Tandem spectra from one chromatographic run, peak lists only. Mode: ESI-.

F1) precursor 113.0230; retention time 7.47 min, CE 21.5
(68.994,1000)

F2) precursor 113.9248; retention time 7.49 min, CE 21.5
(54.081,16)
(64.992,16)
(68.994,418)
(69.998,349)
(71.931,18)
(97.930,123)
(113.925,1000)

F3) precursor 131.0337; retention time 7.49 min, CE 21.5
(73.024,66)
(87.044,294)
(97.901,76)
(99.924,879)
(113.925,1000)
(131.033,134)

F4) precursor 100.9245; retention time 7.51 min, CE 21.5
(99.924,450)
(100.898,8)
(100.903,9)
(100.924,674)
(100.932,1000)

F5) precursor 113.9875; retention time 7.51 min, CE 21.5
(68.994,1000)
(69.998,932)
(82.046,31)
(97.930,252)
(113.988,200)

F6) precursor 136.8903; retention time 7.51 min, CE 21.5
(80.068,38)
(93.033,161)
(93.044,78)
(128.165,42)
(136.891,1000)

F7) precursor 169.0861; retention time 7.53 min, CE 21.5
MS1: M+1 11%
(53.574,108)
(54.193,131)
(71.119,138)
(71.126,476)
(71.130,297)
(125.096,1000)
(139.008,127)
(167.235,131)
(169.086,406)

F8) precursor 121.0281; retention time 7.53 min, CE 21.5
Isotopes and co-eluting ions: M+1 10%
(52.956,35)
(59.991,31)
(121.028,1000)

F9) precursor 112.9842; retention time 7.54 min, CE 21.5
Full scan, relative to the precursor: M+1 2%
(68.994,1000)
(69.032,73)
(112.984,106)

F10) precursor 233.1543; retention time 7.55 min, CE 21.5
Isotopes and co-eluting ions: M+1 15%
(159.063,18)
(188.942,24)
(209.211,17)
(233.154,1000)

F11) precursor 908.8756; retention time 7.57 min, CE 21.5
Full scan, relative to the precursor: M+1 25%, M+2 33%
(100.932,209)
(115.919,534)
(116.919,36)
(116.927,36)
(156.980,33)
(158.974,1000)
(185.025,31)

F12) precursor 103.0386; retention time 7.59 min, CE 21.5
(53.017,108)
(57.033,542)
(99.924,103)
(100.924,1000)
(103.038,240)

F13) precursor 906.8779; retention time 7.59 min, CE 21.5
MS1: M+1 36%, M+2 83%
(100.932,165)
(115.919,472)
(156.980,71)
(158.974,1000)
(159.975,35)
(371.445,33)
(433.245,30)
(657.833,31)

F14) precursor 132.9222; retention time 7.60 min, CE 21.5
(100.932,72)
(115.919,1000)
(116.919,46)
(132.922,198)

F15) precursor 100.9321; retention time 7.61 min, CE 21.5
(62.973,7)
(100.932,1000)

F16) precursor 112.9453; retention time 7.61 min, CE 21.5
(68.994,1000)

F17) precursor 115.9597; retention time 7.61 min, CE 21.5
(99.924,1000)
(115.958,59)

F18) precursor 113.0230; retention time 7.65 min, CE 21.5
(68.994,1000)

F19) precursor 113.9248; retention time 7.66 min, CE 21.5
(68.994,390)
(69.998,397)
(79.066,15)
(97.930,101)
(113.925,1000)

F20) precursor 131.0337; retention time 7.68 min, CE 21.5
(58.023,60)
(87.043,252)
(99.924,872)
(113.925,1000)
(131.033,138)

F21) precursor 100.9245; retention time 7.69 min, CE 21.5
(99.924,455)
(100.895,7)
(100.902,12)
(100.924,632)
(100.932,1000)
(100.966,7)

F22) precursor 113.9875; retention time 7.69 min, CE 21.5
(68.994,1000)
(69.998,830)
(70.949,292)
(97.930,263)
(113.988,192)

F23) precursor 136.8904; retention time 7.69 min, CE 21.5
(57.007,46)
(93.033,167)
(93.044,88)
(136.891,1000)

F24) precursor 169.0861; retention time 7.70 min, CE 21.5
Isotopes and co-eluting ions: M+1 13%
(71.049,132)
(122.035,97)
(125.059,95)
(125.096,1000)
(152.155,105)
(164.079,81)
(166.885,88)
(169.086,298)

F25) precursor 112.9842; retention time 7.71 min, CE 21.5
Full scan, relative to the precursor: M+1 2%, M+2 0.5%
(68.994,1000)
(112.984,107)

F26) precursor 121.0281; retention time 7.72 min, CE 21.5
(52.876,31)
(56.208,32)
(56.785,35)
(61.818,33)
(70.804,232)
(92.396,39)
(100.583,40)
(121.028,1000)

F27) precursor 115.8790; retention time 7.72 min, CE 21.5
(97.930,57)
(99.924,1000)
(115.881,60)

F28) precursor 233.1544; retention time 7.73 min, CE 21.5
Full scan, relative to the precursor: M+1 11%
(53.929,18)
(62.635,20)
(62.812,22)
(67.125,18)
(68.459,20)
(70.821,48)
(70.825,72)
(73.507,19)
(74.787,19)
(104.735,19)
(168.661,19)
(180.538,21)
(233.154,1000)

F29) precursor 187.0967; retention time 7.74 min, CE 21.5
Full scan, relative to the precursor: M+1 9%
(97.930,104)
(98.938,123)
(99.924,167)
(113.925,402)
(115.919,109)
(125.096,482)
(142.897,112)
(142.928,57)
(143.898,130)
(158.892,113)
(159.892,256)
(171.221,55)
(187.097,1000)

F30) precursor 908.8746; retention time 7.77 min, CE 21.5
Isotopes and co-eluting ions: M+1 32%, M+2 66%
(100.932,169)
(115.919,500)
(116.927,30)
(156.980,43)
(158.974,1000)
(159.975,42)

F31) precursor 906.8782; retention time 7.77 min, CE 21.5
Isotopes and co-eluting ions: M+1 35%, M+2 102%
(100.932,163)
(115.919,485)
(156.980,57)
(158.974,1000)

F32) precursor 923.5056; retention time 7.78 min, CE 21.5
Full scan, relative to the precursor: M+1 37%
(152.995,648)
(261.715,69)
(377.462,61)
(408.846,64)
(433.236,876)
(458.905,68)
(569.228,94)
(923.506,1000)

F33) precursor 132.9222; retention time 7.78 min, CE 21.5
(100.932,64)
(115.919,1000)
(116.919,41)
(132.922,216)

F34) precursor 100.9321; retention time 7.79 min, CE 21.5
(81.985,6)
(100.932,1000)

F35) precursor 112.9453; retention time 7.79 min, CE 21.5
(68.994,1000)

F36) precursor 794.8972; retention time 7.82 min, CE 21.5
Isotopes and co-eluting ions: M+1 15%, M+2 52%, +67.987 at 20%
(79.999,646)
(220.871,764)
(279.234,1000)
(452.397,666)
(734.459,937)
(775.772,726)

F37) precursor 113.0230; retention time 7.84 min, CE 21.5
(68.994,1000)

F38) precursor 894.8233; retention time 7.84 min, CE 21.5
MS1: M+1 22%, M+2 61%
(100.932,299)
(115.919,694)
(142.928,49)
(144.922,1000)
(233.848,45)
(246.910,43)

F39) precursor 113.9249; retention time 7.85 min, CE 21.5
(68.994,434)
(69.998,437)
(97.924,18)
(97.929,101)
(113.925,1000)

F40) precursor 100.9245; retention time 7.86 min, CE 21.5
(54.001,9)
(83.929,10)
(100.924,1000)

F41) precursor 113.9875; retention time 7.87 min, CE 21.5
(68.994,1000)
(69.998,888)
(88.015,38)
(97.930,284)
(113.988,145)

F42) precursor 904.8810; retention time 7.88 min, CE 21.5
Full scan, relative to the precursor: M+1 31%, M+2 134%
(100.932,158)
(113.924,39)
(115.919,546)
(156.980,120)
(158.974,1000)
(568.675,40)

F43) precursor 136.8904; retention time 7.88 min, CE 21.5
(57.932,42)
(93.033,232)
(93.044,81)
(136.890,1000)

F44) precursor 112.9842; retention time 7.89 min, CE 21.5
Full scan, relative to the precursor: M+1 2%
(68.994,1000)
(112.984,101)

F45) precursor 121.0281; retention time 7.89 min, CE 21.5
(50.057,33)
(51.056,32)
(96.067,35)
(121.028,1000)

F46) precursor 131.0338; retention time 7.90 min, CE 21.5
(85.064,96)
(87.044,264)
(99.924,988)
(113.925,1000)
(131.033,121)

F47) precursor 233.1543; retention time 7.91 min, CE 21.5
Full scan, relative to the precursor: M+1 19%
(70.979,39)
(70.983,57)
(74.878,16)
(188.943,19)
(233.154,1000)

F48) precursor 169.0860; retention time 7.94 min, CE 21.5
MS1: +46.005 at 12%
(71.070,505)
(97.064,84)
(125.096,1000)
(169.086,252)

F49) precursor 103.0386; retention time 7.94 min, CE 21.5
(57.033,556)
(59.048,152)
(100.924,1000)
(103.038,286)

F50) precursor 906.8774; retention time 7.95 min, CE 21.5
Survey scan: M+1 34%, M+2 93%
(100.932,227)
(115.919,511)
(156.980,54)
(158.974,1000)
(159.975,31)

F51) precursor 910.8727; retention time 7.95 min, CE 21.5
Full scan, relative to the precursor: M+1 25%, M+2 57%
(100.932,208)
(115.919,568)
(158.974,1000)
(159.975,56)
(160.973,61)

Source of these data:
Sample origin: Solanum lycopersicum
Mass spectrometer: Thermo Q Exactive Plus Orbitrap
Preparation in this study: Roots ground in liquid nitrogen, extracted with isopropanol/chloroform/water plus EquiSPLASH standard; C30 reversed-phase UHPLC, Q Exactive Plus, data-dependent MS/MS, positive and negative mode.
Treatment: hypoxia (48 h waterlogging)
Material: roots
Extract: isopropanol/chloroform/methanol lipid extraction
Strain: Moneymaker
Method: C30 reversed phase, negative mode
Dataset: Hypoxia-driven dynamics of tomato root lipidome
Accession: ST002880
